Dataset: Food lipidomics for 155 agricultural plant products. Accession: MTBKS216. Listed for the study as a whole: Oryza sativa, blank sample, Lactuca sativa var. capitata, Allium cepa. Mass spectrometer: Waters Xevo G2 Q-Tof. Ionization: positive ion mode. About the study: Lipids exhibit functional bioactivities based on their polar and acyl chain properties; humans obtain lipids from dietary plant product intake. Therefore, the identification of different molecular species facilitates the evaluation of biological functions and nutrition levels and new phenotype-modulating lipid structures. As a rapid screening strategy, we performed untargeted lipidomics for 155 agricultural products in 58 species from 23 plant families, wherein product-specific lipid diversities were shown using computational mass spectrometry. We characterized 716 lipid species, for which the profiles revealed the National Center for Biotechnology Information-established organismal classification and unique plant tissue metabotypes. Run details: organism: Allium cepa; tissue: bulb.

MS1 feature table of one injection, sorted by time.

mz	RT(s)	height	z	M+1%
930.813	466	3.4e2	-	-
153.134	466	2.8e2	-	-
1012.860	467	5.7e2	-	-
1116.880	467	5.3e2	-	-
885.683	467	5.1e2	-	-
903.677	467	3.9e2	-	-
769.715	467	3.6e2	-	-
950.747	467	3.5e2	-	-
888.704	468	6.1e2	-	-
998.840	468	3.9e2	-	-
973.611	468	3.7e2	-	-
1111.894	468	3.6e2	-	-
886.668	468	8.8e2	-	-
758.555	468	6.5e2	-	-
849.692	468	4.1e2	-	-
897.787	468	3.6e2	-	-
714.509	469	3.9e2	-	-
935.768	469	3.9e2	-	-
926.805	469	3.8e2	-	-
644.600	469	3.2e2	-	-
896.747	470	8.3e2	-	-
987.811	470	4.0e2	-	-
885.655	470	3.6e2	-	-
707.634	470	5.8e2	-	-
167.037	470	3.4e2	-	-
1000.877	470	2.8e2	-	-
809.717	471	3.2e2	-	-
893.684	471	3.2e2	-	-
149.933	472	8.8e2	-	-
891.677	472	8.0e2	-	-
1094.886	472	4.2e2	1	88
338.341	472	3.0e2	-	-
1137.950	472	8.9e2	1	79
1000.851	472	5.6e2	-	-
927.776	472	3.9e2	-	-
795.738	472	3.2e2	-	-
768.718	473	9.5e2	-	-
859.736	473	3.6e2	-	-
874.787	473	3.0e2	-	-
986.849	474	8.5e2	1	67
926.757	474	4.4e2	-	-
714.499	475	6.2e2	-	-
941.785	475	5.2e2	-	-
985.642	476	9.4e2	-	-
898.630	476	8.3e2	-	-
898.088	476	7.3e2	-	-
954.807	476	6.8e2	-	-
944.816	476	6.7e2	-	-
880.740	476	6.1e2	-	-
985.817	476	5.3e2	-	-
758.572	476	5.1e2	-	-
1142.921	476	4.2e2	1	54
782.575	476	3.8e2	-	-
988.648	477	9.8e2	-	-
970.810	477	9.8e2	-	-
695.444	477	4.7e2	-	-
573.484	477	4.2e2	-	-
944.837	477	3.8e2	-	-
599.492	477	2.9e2	-	-
896.524	479	7.1e2	-	-
710.475	479	4.2e2	-	-
952.788	481	8.8e2	-	-
902.806	481	3.3e2	-	-
130.054	481	3.1e2	-	-
783.581	481	3.0e2	-	-
129.103	482	4.3e2	-	-
111.090	482	3.3e2	-	-
1015.878	483	4.9e2	-	-
690.511	483	4.7e2	-	-
689.503	483	4.3e2	-	-
905.707	483	1.0e3	-	-
658.610	483	9.1e2	1	53
956.801	483	3.1e2	-	-
167.037	484	5.4e2	-	-
964.825	484	3.0e2	-	-
1000.846	485	8.5e2	1	72
1014.851	485	5.4e2	1	40
708.672	485	5.3e2	-	-
783.729	485	4.8e2	-	-
391.302	485	4.0e2	-	-
848.758	486	1.0e3	-	-
912.799	486	6.4e2	-	-
630.620	486	3.4e2	1	54
958.819	486	2.9e2	-	-
683.664	487	6.3e2	-	-
771.524	487	3.6e2	-	-
1070.367	487	3.1e2	-	-
682.647	488	8.7e2	-	-
809.731	488	7.5e2	-	-
1123.927	488	7.2e2	-	-
708.643	488	6.0e2	-	-
937.778	488	5.2e2	-	-
758.559	488	4.3e2	-	-
1069.334	488	2.8e2	-	-
690.497	488	3.9e2	-	-
695.465	488	3.1e2	-	-
1139.935	488	2.9e2	-	-
338.342	489	6.2e2	-	-
888.775	489	4.9e2	-	-
207.157	489	4.7e2	-	-
